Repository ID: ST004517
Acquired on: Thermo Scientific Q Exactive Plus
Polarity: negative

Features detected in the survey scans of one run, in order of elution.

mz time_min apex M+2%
276.0727 1.27 2.2e5 -
503.1620 1.27 2.2e5 -
165.0227 1.27 2.1e5 -
246.0982 1.27 2.1e5 -
93.0456 1.27 2.1e5 -
511.1779 1.27 2.1e5 -
156.0302 1.27 2.1e5 -
305.0880 1.27 2.1e5 -
209.0124 1.27 2.1e5 -
206.0493 1.27 2.1e5 -
144.0302 1.27 2.1e5 -
246.0620 1.27 2.1e5 -
312.0946 1.27 2.0e5 -
171.0411 1.27 2.0e5 -
364.1252 1.27 1.9e5 -
164.0579 1.27 1.9e5 -
531.1569 1.27 1.9e5 -
300.0837 1.27 1.9e5 -
143.0462 1.27 1.9e5 -
229.0466 1.27 1.9e5 -
339.0931 1.27 1.8e5 -
248.1140 1.27 1.8e5 -
332.1098 1.27 1.8e5 -
242.1147 1.27 1.7e5 -
317.0988 1.27 1.7e5 -
275.0772 1.27 1.7e5 -
399.1146 1.27 1.7e5 -
88.0405 1.27 1.7e5 -
166.0146 1.27 1.6e5 -
304.1150 1.27 1.6e5 -
271.0572 1.27 1.6e5 -
134.0472 1.27 1.6e5 -
262.0569 1.27 1.6e5 -
336.0936 1.27 1.6e5 -
171.0775 1.27 1.6e5 -
341.1091 1.27 1.6e5 -
232.0463 1.27 1.6e5 -
173.0456 1.27 1.5e5 -
265.0929 1.27 1.5e5 -
371.1198 1.27 1.5e5 -
395.1193 1.27 1.5e5 -
274.1046 1.27 1.5e5 -
322.1143 1.27 1.5e5 -
429.1246 1.27 1.5e5 -
335.0619 1.27 1.5e5 -
253.0930 1.27 1.5e5 -
332.1463 1.27 1.4e5 -
304.0674 1.27 1.4e5 -
326.0991 1.27 1.4e5 -
232.0826 1.27 1.4e5 -
190.0181 1.27 1.3e5 -
216.0877 1.27 1.3e5 -
305.0181 1.27 1.3e5 -
288.1202 1.27 1.3e5 -
316.1149 1.27 1.3e5 -
359.1569 1.27 1.3e5 -
407.1304 1.27 1.2e5 -
280.1038 1.27 1.2e5 -
162.0395 1.27 1.2e5 -
263.0772 1.27 1.1e5 -
393.1514 1.27 1.1e5 -
309.0829 1.27 1.1e5 -
457.1199 1.27 1.1e5 -
273.1092 1.27 1.0e5 -
279.0722 1.27 1.0e5 -
214.0834 1.27 1.0e5 -
181.0177 1.27 9.8e4 -
813.2743 1.27 9.6e4 -
302.1357 1.27 9.5e4 -
324.0940 1.27 9.4e4 -
367.1246 1.27 9.3e4 -
355.0888 1.27 9.0e4 -
155.0462 1.28 1.1e6 -
243.0986 1.28 1.0e6 -
275.0885 1.28 9.0e5 -
152.0232 1.28 7.9e5 -
395.0953 1.28 6.1e5 -
94.0298 1.28 5.5e5 -
200.0565 1.28 5.3e5 -
130.0509 1.28 4.8e5 -
159.0299 1.28 4.5e5 -
238.0720 1.28 3.7e5 -
261.0074 1.28 2.9e5 -
363.1408 1.28 2.8e5 -
377.1201 1.28 2.8e5 -
534.1574 1.28 2.7e5 -
391.1358 1.28 2.7e5 -
116.0539 1.28 2.6e5 -
362.1201 1.28 2.4e5 -
171.0300 1.28 2.3e5 -
303.1197 1.28 2.2e5 -
361.1253 1.28 2.2e5 -
322.0964 1.28 2.0e5 -
463.1566 1.28 2.0e5 -
272.0778 1.28 1.9e5 -
495.1829 1.28 1.9e5 -
206.9968 1.28 1.7e5 -
265.0566 1.28 1.7e5 -
723.2197 1.28 1.7e5 -
257.1144 1.28 1.6e5 -
855.3103 1.28 1.6e5 -
300.1200 1.28 1.6e5 -
375.1048 1.28 1.6e5 -
313.1405 1.28 1.6e5 -
231.9676 1.28 1.4e5 -
361.0890 1.28 1.3e5 -
278.0339 1.28 1.3e5 -
258.0618 1.28 1.3e5 -
286.1045 1.28 1.3e5 -
248.0775 1.28 1.3e5 -
343.1253 1.28 1.3e5 -
201.1246 1.28 1.3e5 -
239.0772 1.28 1.3e5 -
287.0886 1.28 1.2e5 -
271.1298 1.28 1.2e5 -
239.1039 1.28 1.2e5 -
247.0459 1.28 1.2e5 -
317.1716 1.28 1.2e5 -
358.1256 1.28 1.1e5 -
403.1467 1.28 1.1e5 -
231.0511 1.28 1.1e5 -
264.0733 1.28 1.0e5 -
100.0404 1.28 9.9e4 -
278.0884 1.28 9.6e4 -
287.0772 1.28 9.6e4 -
285.0728 1.28 9.3e4 -
300.0722 1.28 9.0e4 -
303.0834 1.29 3.7e5 -
373.2091 1.29 3.3e5 -
230.0670 1.29 2.8e5 -
182.0460 1.29 2.5e5 -
269.0878 1.29 1.9e5 -
243.9681 1.29 1.9e5 -
201.0382 1.29 1.1e5 -
310.1142 1.29 9.8e4 -
180.0303 1.30 7.2e5 -
215.0562 1.30 2.5e5 -
136.0403 1.30 1.3e5 -
222.9918 1.32 7.9e5 -
173.0819 1.32 4.1e5 -
170.0459 1.32 3.3e5 -
432.1258 1.32 1.6e5 -
102.0560 1.32 9.2e4 -
205.0354 1.33 8.8e5 -
144.0666 1.33 3.8e5 -
167.0383 1.33 2.7e5 -
245.0778 1.33 2.4e5 -
198.0885 1.33 1.3e5 -
154.0510 1.33 1.2e5 -
306.0579 1.34 3.9e5 -
179.0213 1.34 1.7e5 -
214.0221 1.34 1.2e5 -
249.0980 1.34 1.0e5 -
327.1310 1.34 9.9e4 -
424.1354 1.34 9.8e4 -
258.1823 1.34 9.1e4 -
361.1408 1.36 5.5e5 -
383.1224 1.36 4.5e5 -
231.1351 1.36 4.5e5 -
399.0963 1.36 2.9e5 -
389.1203 1.36 2.9e5 -
226.0722 1.36 2.0e5 -
596.1337 1.36 1.9e5 -
163.0402 1.36 1.6e5 -
206.0499 1.36 1.6e5 -
248.0541 1.36 1.6e5 -
360.1300 1.36 1.1e5 -
119.0502 1.36 1.1e5 -
408.2139 1.36 1.1e5 -
325.9970 1.36 1.1e5 -
264.0281 1.36 1.0e5 -
244.0827 1.36 9.7e4 -
181.0636 1.36 8.9e4 -
203.1039 1.37 5.1e5 -
340.1402 1.37 2.8e5 -
165.0227 1.37 2.5e5 -
325.1140 1.37 1.5e5 -
207.9312 1.37 1.5e5 -
257.0780 1.37 1.3e5 -
117.0144 1.37 1.2e5 -
250.0582 1.37 1.1e5 -
205.0718 1.38 8.4e5 -
223.0283 1.38 2.4e5 -
352.0126 1.38 1.2e5 -
495.1833 1.40 5.6e5 -
174.0772 1.40 4.9e5 -
238.0722 1.40 2.5e5 -
304.1514 1.40 1.2e5 -
331.1623 1.40 1.2e5 -
117.0142 1.41 3.1e5 -
163.0071 1.41 1.5e5 -
224.1041 1.42 4.8e5 -
230.1147 1.42 2.9e5 -
316.1151 1.42 1.3e5 -
254.0704 1.42 1.2e5 -
201.9672 1.42 1.1e5 -
318.1671 1.42 1.0e5 -
284.1252 1.42 9.9e4 -
116.9773 1.42 8.8e4 -
187.1088 1.43 4.1e5 -
244.1303 1.43 3.5e5 -
179.0020 1.45 6.7e5 5
288.0660 1.45 1.1e5 -
287.9574 1.46 4.6e5 -
157.0142 1.46 3.6e5 -
355.0992 1.46 3.1e5 -
187.0248 1.46 1.8e5 -
440.1406 1.46 1.4e5 -
85.0294 1.46 1.2e5 -
224.9521 1.46 1.1e5 -
346.1618 1.46 9.7e4 -
295.1034 1.46 9.1e4 -
400.1108 1.47 1.1e6 -
282.0843 1.47 9.1e5 -
257.0280 1.47 8.5e5 -
142.0508 1.47 4.2e5 -
288.9655 1.47 4.0e5 -
273.0019 1.47 3.2e5 7
410.1302 1.47 2.8e5 -
235.0459 1.47 1.6e5 -
232.0825 1.47 1.3e5 -
345.0803 1.47 1.1e5 -
296.9732 1.47 1.1e5 -
345.0938 1.48 7.8e5 -
310.0412 1.48 3.2e5 -
302.0333 1.48 2.2e5 14
432.1203 1.48 1.6e5 -
274.1410 1.48 1.6e5 -
340.0672 1.48 9.5e4 -
227.0674 1.50 1.0e6 -
385.0999 1.50 6.3e5 -
291.0724 1.50 4.7e5 -
216.9442 1.50 1.8e5 -
360.1411 1.50 1.2e5 -
257.9474 1.50 1.2e5 -
263.0440 1.50 1.0e5 -
290.0630 1.51 7.2e5 -
222.0408 1.51 5.3e5 -
130.0509 1.51 3.7e5 -
200.0565 1.51 2.8e5 -
189.0881 1.51 1.3e5 -
354.0677 1.51 1.1e5 -
330.0691 1.51 1.1e5 -
185.0093 1.52 5.4e5 -
317.0989 1.52 3.4e5 6
217.1194 1.52 2.4e5 -
433.1937 1.52 1.2e5 -
332.1463 1.53 3.6e5 -
196.0251 1.53 1.2e5 -
207.0160 1.54 8.9e4 -
164.0718 1.55 5.9e5 -
190.0722 1.55 2.0e5 -
104.0434 1.55 1.8e5 -
274.0933 1.55 1.0e5 -
213.0882 1.56 2.0e5 -
259.0936 1.57 8.8e4 -
190.0181 1.59 1.7e5 -
275.0232 1.59 1.4e5 -
292.1403 1.60 4.2e5 -
147.0663 1.60 4.3e5 -
355.1359 1.60 1.2e5 -
360.0988 1.60 8.9e4 -
133.0506 1.61 2.0e5 -
215.1401 1.61 1.6e5 -
259.1300 1.62 5.5e5 -
218.1035 1.62 5.2e5 -
157.0507 1.62 4.5e5 -
276.0177 1.62 4.0e5 6
361.1069 1.62 2.9e5 28
207.0875 1.62 2.4e5 -
205.0653 1.62 1.5e5 -
198.0747 1.62 1.5e5 -
181.0369 1.62 1.5e5 -
369.1145 1.62 1.4e5 -
406.1044 1.62 1.3e5 -
491.1935 1.62 1.2e5 -
209.0492 1.62 9.4e4 -
281.0991 1.63 2.5e5 -
284.0256 1.63 2.2e5 9
205.0354 1.63 2.1e5 -
283.0783 1.63 1.2e5 -
216.0878 1.63 1.2e5 -
147.0300 1.64 9.3e5 -
153.0325 1.64 1.4e5 -
214.0723 1.64 1.4e5 -
345.1416 1.65 9.3e4 -
329.0854 1.65 9.2e4 -
230.0129 1.66 1.8e5 -
355.1248 1.68 1.1e5 -
235.0726 1.68 1.0e5 -
302.1359 1.70 1.8e5 -
159.0664 1.71 9.7e5 -
273.1458 1.72 3.9e5 -
144.0667 1.72 2.8e5 -
228.0992 1.72 1.5e5 -
186.0773 1.72 1.2e5 -
243.0484 1.73 9.1e4 -
138.0561 1.74 1.3e5 -
213.1246 1.74 1.2e5 -
201.1246 1.75 1.2e5 -
263.0709 1.75 1.1e5 -
262.1297 1.76 1.1e5 -
226.0359 1.77 2.2e5 -
199.0613 1.77 1.5e5 -
188.0929 1.77 1.3e5 -
138.0197 1.78 3.8e5 -
145.0507 1.78 1.7e5 -
216.0337 1.79 1.0e5 -
184.0616 1.81 2.5e5 -
167.0350 1.86 9.3e4 -
177.0406 1.89 2.2e5 -
359.1573 1.89 1.3e5 -
495.1702 1.90 1.6e5 8
478.1800 1.90 1.3e5 7
330.0693 1.92 2.0e5 -
320.0736 1.92 1.4e5 -
405.1516 1.92 1.1e5 -
257.0781 1.93 1.4e5 -
303.0835 1.93 1.3e5 8
160.0074 1.93 1.2e5 -
273.1094 1.96 1.1e5 -
211.0726 1.97 4.1e5 -
206.0459 2.04 4.5e5 -
88.9881 2.06 6.9e5 -
288.1202 2.07 9.5e4 -
202.0723 2.08 5.8e5 -
126.9972 2.10 1.6e5 -
147.0663 2.11 2.5e5 -
237.0882 2.12 1.4e5 -
373.2093 2.18 1.1e5 -
173.0820 2.18 4.8e5 -
332.1464 2.19 2.1e5 -
302.1358 2.19 2.0e5 -
291.1021 2.21 5.4e5 4
179.0385 2.21 2.5e5 -
117.0557 2.22 7.3e5 -
87.0451 2.23 1.6e5 -
188.0929 2.23 1.3e5 -
135.0452 2.24 1.6e5 -
241.8991 2.27 9.1e4 -
214.8801 2.29 1.1e5 -
215.1402 2.32 3.0e5 -
328.0862 2.32 1.2e5 -
88.9880 2.35 6.8e5 -
295.0936 2.36 1.8e5 -
177.0228 2.38 1.8e5 -
125.0244 2.40 8.9e4 -
360.1412 2.41 1.8e5 -
213.1246 2.42 3.0e5 -
309.1093 2.44 9.7e4 -
215.1039 2.47 9.2e4 -
277.0864 2.49 7.8e5 4
144.0666 2.49 1.9e5 -
302.1358 2.49 1.3e5 -
357.1305 2.49 9.5e4 -
286.0028 2.50 5.2e5 5
230.9970 2.50 2.6e5 -
227.9974 2.50 1.2e5 -
161.0456 2.56 7.3e5 -
88.9880 2.58 7.7e5 -
277.0597 2.63 2.8e5 31
406.1619 2.64 3.6e5 -
173.0819 2.64 3.1e5 -
88.0040 2.64 1.1e5 -
355.0759 2.64 1.1e5 -
175.0612 2.64 1.0e5 -
406.0305 2.66 9.0e4 -
232.0592 2.68 3.6e5 -
326.1246 2.68 1.2e5 -
147.0452 2.69 3.7e5 -
310.0022 2.69 3.2e5 -
193.0176 2.69 1.5e5 -
308.9943 2.69 1.3e5 -
318.0099 2.70 2.0e5 8
96.9696 2.70 1.8e5 -
437.0832 2.70 1.0e5 -
146.9660 2.71 3.2e5 -
429.0753 2.71 3.0e5 17
474.0731 2.71 1.2e5 -
218.0129 2.71 1.1e5 -
593.1466 2.71 8.8e4 -
217.1195 2.75 3.2e5 -
145.0507 2.78 2.2e5 -
161.0457 2.81 7.7e5 -
206.9970 2.81 2.0e5 -
88.9881 2.88 6.4e5 -
253.1308 2.90 3.8e5 -
147.0122 2.90 1.4e5 5
244.1304 2.94 3.0e5 -
198.9366 2.97 4.9e5 -
258.1461 2.98 1.6e5 -
202.0723 2.99 9.2e4 -
201.1246 3.01 3.7e5 -
152.0354 3.02 1.4e5 -
346.1621 3.04 1.3e5 -
303.1021 3.04 1.1e5 -
158.0823 3.05 3.4e5 -
131.0350 3.10 6.8e5 1
88.9881 3.10 6.0e5 -
88.9881 3.11 7.2e5 -
